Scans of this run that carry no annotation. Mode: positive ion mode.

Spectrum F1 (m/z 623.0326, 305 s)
540.007|100.0 / 623.033|82.5 / 477.989|46.7 / 475.995|42.5 / 393.967|39.6 / 331.948|37.6 / 455.983|30.5 / 415.970|29.5 / 586.883|23.3 / 350.941|22.8 / 580.876|22.8 / 541.015|21.9 / 107.000|18.7 / 171.949|18.7 / 457.989|18.7 / 558.014|18.7 / 413.976|18.2 / 430.781|18.2 / 333.942|17.4 / 245.084|17.2 / 395.983|16.9 / 559.015|16.2 / 289.949|15.7 / 245.932|15.0 / 510.969|15.0 / 391.072|14.7 / 125.991|14.5 / 248.980|14.5 / 589.319|14.2 / 243.937|14.0 / 583.860|13.8 / 414.979|13.5 / 115.960|13.3 / 290.931|13.3 / 478.977|13.3 / 520.939|13.3

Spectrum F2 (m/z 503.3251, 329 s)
260.164|100.0 / 244.168|79.6 / 245.175|26.2 / 222.125|12.6 / 333.135|12.6 / 206.978|12.4 / 237.036|11.2 / 242.152|10.4 / 185.064|9.8 / 131.046|9.5 / 500.055|9.5 / 222.072|9.2 / 261.171|9.2 / 385.206|9.2 / 254.966|8.8 / 276.987|8.6 / 92.102|8.5 / 245.287|8.5 / 413.251|8.5 / 172.988|8.3 / 446.790|8.1 / 120.076|7.9 / 259.935|7.9 / 435.169|7.9 / 439.234|7.9 / 405.128|7.6 / 282.900|7.4 / 488.029|7.3 / 64.013|6.7 / 246.184|6.7 / 303.784|6.7 / 125.056|6.4 / 225.014|5.9 / 444.231|5.7 / 398.879|5.5 / 256.865|5.4

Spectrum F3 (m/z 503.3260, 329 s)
260.164|100.0 / 244.169|90.9 / 245.175|24.3 / 261.169|17.1 / 246.178|14.6 / 242.157|14.2 / 110.098|9.6 / 144.049|9.0 / 148.003|8.2 / 332.196|8.2 / 395.030|8.2 / 236.926|8.1 / 171.116|7.9 / 335.152|7.6 / 346.165|7.1 / 370.137|7.1 / 112.078|6.8 / 124.118|6.8 / 300.943|6.8 / 162.060|6.5 / 290.121|6.5 / 314.839|6.4 / 159.075|6.3 / 259.071|6.3 / 223.104|6.1 / 278.070|6.1 / 352.888|6.0 / 332.171|5.6 / 486.730|5.6 / 198.874|5.5 / 259.093|5.5 / 164.899|5.3 / 354.069|5.3 / 371.002|5.3 / 61.969|5.2 / 487.292|5.2

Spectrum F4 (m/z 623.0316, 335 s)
623.030|100.0 / 621.416|87.7 / 540.010|84.2 / 455.987|47.4 / 477.988|40.2 / 475.995|38.4 / 558.018|28.8 / 331.954|24.9 / 391.974|19.8 / 416.960|18.0 / 373.969|16.2 / 351.958|15.2 / 457.986|14.7 / 109.047|13.8 / 245.933|13.3 / 107.969|12.5 / 248.976|12.5 / 227.958|12.1 / 265.943|11.8 / 290.016|11.6 / 201.010|11.5 / 595.129|11.5 / 207.980|10.5 / 306.945|10.5 / 105.987|10.3 / 246.003|10.3 / 316.955|10.3 / 394.952|10.2 / 170.978|10.0 / 206.967|10.0 / 270.926|10.0 / 353.964|10.0 / 539.430|10.0 / 262.245|9.8 / 131.953|9.7 / 338.778|9.7

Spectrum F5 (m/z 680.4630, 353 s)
680.455|100.0 / 157.008|39.4 / 328.147|37.6 / 576.974|34.8 / 120.083|33.2 / 410.813|32.0 / 360.981|30.9 / 581.034|29.8 / 607.378|29.8 / 439.809|29.2 / 227.133|28.1 / 142.951|27.0 / 301.116|27.0 / 389.176|25.9 / 550.017|25.9 / 619.109|25.9 / 223.146|24.7 / 295.988|24.7 / 534.203|24.2 / 456.124|23.6 / 493.392|23.6 / 622.022|23.6 / 363.164|23.0 / 469.023|22.5 / 349.138|21.4 / 555.120|21.4 / 411.152|20.8 / 274.907|20.2 / 167.022|19.7 / 330.976|19.7 / 536.493|19.1 / 623.037|18.5 / 678.879|18.5 / 242.948|18.0 / 295.273|18.0 / 375.202|17.4

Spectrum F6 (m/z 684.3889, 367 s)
270.185|100.0 / 268.167|30.5 / 271.186|29.5 / 437.194|14.7 / 269.173|9.7 / 274.176|9.1 / 438.188|8.3 / 172.035|5.2 / 180.894|5.1 / 272.196|4.7 / 270.237|4.6 / 278.946|4.5 / 330.864|4.4 / 511.100|4.4 / 177.096|4.3 / 273.196|4.3 / 547.010|4.3 / 131.003|4.1 / 147.025|4.1 / 195.080|4.1 / 268.941|4.1 / 440.206|4.1 / 355.106|4.0 / 549.141|4.0 / 629.175|4.0 / 356.096|3.9 / 209.048|3.8 / 438.081|3.8 / 104.054|3.8 / 405.020|3.7 / 158.910|3.6 / 462.182|3.5 / 621.040|3.5 / 286.177|3.5 / 286.237|3.4 / 402.005|3.3

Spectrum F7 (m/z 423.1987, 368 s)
423.200|100.0 / 298.940|17.1 / 255.004|16.0 / 201.112|13.6 / 274.881|12.7 / 206.167|11.9 / 190.137|11.4 / 327.236|10.6 / 203.107|10.2 / 241.016|9.9 / 261.914|9.5 / 147.049|9.3 / 254.250|9.1 / 246.987|8.6 / 285.249|8.6 / 204.052|8.4 / 284.183|8.2 / 379.361|8.2 / 346.894|5.8 / 247.015|5.2

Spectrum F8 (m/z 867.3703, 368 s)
453.169|100.0 / 453.230|17.4 / 437.200|11.7 / 454.169|11.7 / 455.170|9.4 / 405.821|9.1 / 605.531|8.7 / 446.862|8.0 / 260.247|7.8 / 341.172|7.6 / 246.912|7.0 / 269.003|6.9 / 450.918|6.9 / 338.793|6.8 / 455.238|6.8 / 157.043|6.6 / 222.917|6.4 / 536.033|6.3 / 431.198|6.2 / 456.169|5.9 / 664.035|5.9 / 367.282|5.8 / 438.196|5.3 / 674.335|5.3 / 696.116|5.3 / 700.713|5.3 / 827.788|5.3 / 734.067|5.1 / 779.017|5.1 / 783.451|5.1 / 398.915|5.0 / 450.960|5.0 / 457.965|5.0 / 151.009|4.5 / 500.594|4.5 / 738.485|4.5

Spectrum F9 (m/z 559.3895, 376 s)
272.201|100.0 / 288.195|84.1 / 270.184|41.8 / 289.195|30.8 / 273.201|29.2 / 290.212|15.3 / 366.942|9.4 / 274.103|8.6 / 120.085|8.4 / 328.936|8.3 / 247.105|7.9 / 292.170|7.9 / 135.001|7.7 / 514.034|7.7 / 173.954|7.5 / 284.215|7.5 / 294.186|7.5 / 172.074|7.4 / 173.077|7.4 / 367.053|7.4 / 496.262|7.4 / 192.096|6.6 / 276.994|6.6 / 291.155|6.6 / 333.160|6.4 / 213.957|6.3 / 271.194|6.3 / 286.181|6.2 / 289.150|6.2 / 301.184|6.2 / 350.952|6.1 / 164.116|6.0 / 270.220|6.0 / 269.720|5.8 / 484.798|5.8 / 90.974|5.7

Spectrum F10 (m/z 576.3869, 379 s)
288.195|100.0 / 362.264|20.6 / 288.229|19.0 / 289.198|12.3 / 302.749|11.0 / 123.114|10.3 / 287.189|10.2 / 322.175|9.8 / 260.878|9.2 / 318.872|9.2 / 220.177|8.7 / 224.889|8.7 / 314.278|8.7 / 337.101|8.7 / 324.144|8.6 / 150.063|8.4 / 381.221|8.4 / 377.164|8.2 / 487.234|8.2 / 470.031|7.6 / 215.119|7.4 / 466.873|7.4 / 306.211|7.3 / 332.214|7.3 / 460.085|7.3 / 418.268|7.1 / 290.199|6.8 / 388.819|6.5 / 404.980|6.3 / 554.965|6.3 / 129.110|6.1 / 211.151|6.1 / 390.872|6.1 / 181.156|5.8 / 313.264|5.8 / 389.094|5.6

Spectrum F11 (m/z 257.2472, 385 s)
175.062|100.0 / 146.060|41.0 / 147.068|40.9 / 188.073|33.3 / 174.056|13.0 / 189.080|7.0 / 176.073|5.1 / 115.057|4.9 / 119.072|4.8 / 162.068|4.8 / 133.052|4.7 / 198.094|4.7 / 131.001|4.6 / 133.857|4.6 / 98.977|4.5 / 53.048|4.4 / 106.064|4.4 / 93.060|4.3 / 113.984|4.2 / 141.039|4.2 / 168.072|4.2 / 186.093|4.2 / 159.072|4.0 / 149.012|3.9 / 154.938|3.9 / 130.067|3.7 / 143.084|3.7 / 186.053|3.5 / 214.120|3.4 / 200.108|3.4 / 202.084|3.4 / 118.065|3.3 / 132.083|3.3 / 155.059|3.1

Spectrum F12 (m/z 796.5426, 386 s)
796.542|100.0 / 350.089|16.9 / 635.218|14.3 / 736.961|14.3 / 584.278|13.6 / 357.150|13.0 / 133.035|12.8 / 201.084|12.8 / 311.041|12.0 / 406.999|11.5 / 412.229|11.5 / 484.067|11.3 / 777.025|11.3 / 459.408|11.0 / 564.361|10.7 / 609.055|10.5 / 609.565|10.2 / 758.125|10.2 / 306.757|10.0 / 359.204|10.0 / 371.162|10.0 / 662.985|9.7 / 533.064|9.5 / 656.572|9.5 / 598.271|9.2 / 738.522|9.0 / 592.952|8.7 / 627.192|8.7 / 149.008|8.4 / 500.184|8.4 / 413.275|8.2 / 780.404|7.9 / 615.952|7.4 / 714.949|7.2 / 793.127|7.2 / 430.801|6.9

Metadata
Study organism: Homo sapiens
Acquired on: maXis
Preparation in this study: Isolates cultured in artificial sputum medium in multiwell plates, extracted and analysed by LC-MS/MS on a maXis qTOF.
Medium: artificial sputum medium
Material: culture
Dataset: CF Strains ASM Media
